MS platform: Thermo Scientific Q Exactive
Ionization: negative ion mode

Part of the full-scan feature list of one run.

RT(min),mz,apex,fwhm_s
14.73,116.972,1.1e6,28
14.75,140.963,1.1e7,7
14.78,427.018,1.2e7,39
14.78,410.987,7.0e6,31
14.78,304.852,1.6e6,8
14.78,223.125,1.6e6,11
14.78,387.266,1.1e6,6
14.78,386.782,1.0e6,8
14.78,844.963,8.0e5,15
14.78,680.957,7.3e5,24
14.78,649.009,5.4e5,24
14.78,182.012,5.2e5,30
14.78,142.073,4.9e5,11
14.80,345.015,2.1e7,41
14.80,222.913,1.5e6,10
14.80,127.996,1.0e6,11
14.80,696.989,1.0e6,23
14.80,141.036,9.8e5,34
14.80,668.976,9.2e5,24
14.80,614.985,9.2e5,23
14.80,532.982,8.4e5,25
14.80,142.996,8.3e5,28
14.80,709.978,8.1e5,17
14.80,926.965,8.0e5,21
14.80,586.973,7.5e5,17
14.80,553.987,7.4e5,10
14.80,778.991,6.4e5,27
14.82,141.004,1.1e6,6
14.85,127.001,3.0e6,19
14.85,533.991,1.1e6,34
14.85,635.014,8.3e5,31
14.85,567.005,7.3e5,26
14.85,411.990,6.8e5,41
14.85,140.992,5.0e5,11
14.87,574.993,9.6e6,37
14.87,492.990,6.2e6,41
14.87,509.021,6.0e6,37
14.87,553.011,1.5e6,38
14.87,627.975,8.3e5,19
14.87,455.013,6.0e5,34
14.87,762.960,5.3e5,23
14.89,141.070,1.2e7,12
14.89,223.127,1.8e6,11
14.89,616.496,1.1e6,20
14.89,832.982,6.5e5,18
14.91,657.498,9.5e5,14
14.91,698.499,7.9e5,21
14.94,903.004,4.6e6,31
14.94,674.037,7.3e5,24
14.94,791.981,7.1e5,20
14.94,728.021,5.1e5,15
14.94,659.001,4.9e5,20
14.96,656.996,9.5e6,34
14.96,738.999,8.8e6,31
14.96,428.021,1.1e6,39
14.96,510.024,9.7e5,27
14.96,575.495,6.0e5,21
14.96,604.515,5.2e5,16
14.96,710.479,5.1e5,19
14.98,304.854,2.8e6,16
14.98,386.784,1.9e6,27
15.01,141.017,9.4e8,41
15.01,223.020,1.9e8,37
15.01,127.996,1.2e6,12
15.01,468.706,1.0e6,29
15.01,750.980,8.4e5,25
15.01,550.618,6.4e5,26
15.01,821.502,6.2e5,16
15.03,305.023,2.8e8,35
15.03,387.026,2.2e8,33
15.03,469.028,1.3e8,31
15.03,821.002,6.3e6,31
15.03,985.006,2.8e6,29
15.03,591.024,1.8e6,36
15.03,740.002,1.7e6,31
15.03,932.024,1.3e6,21
15.03,809.522,1.2e6,24
15.03,862.003,1.2e6,29
15.03,686.519,1.1e6,24
15.03,469.348,7.9e5,17
15.03,881.049,6.2e5,21
15.03,903.506,5.7e5,18
15.04,551.031,8.2e7,29
15.04,633.035,5.2e7,26
15.04,715.038,3.5e7,24
15.04,797.041,1.6e7,24
15.04,768.020,2.9e6,24
15.04,686.017,2.8e6,26
15.04,727.018,2.8e6,24
15.04,809.021,2.6e6,23
15.04,645.015,2.5e6,24
15.04,615.995,2.5e6,26
15.04,635.040,2.1e6,26
15.04,657.999,1.7e6,34
15.04,780.000,1.6e6,26
15.04,575.996,1.2e6,36
15.04,904.007,1.2e6,30
15.04,879.545,1.1e6,15
15.04,291.007,9.3e5,39
15.04,645.517,8.7e5,24
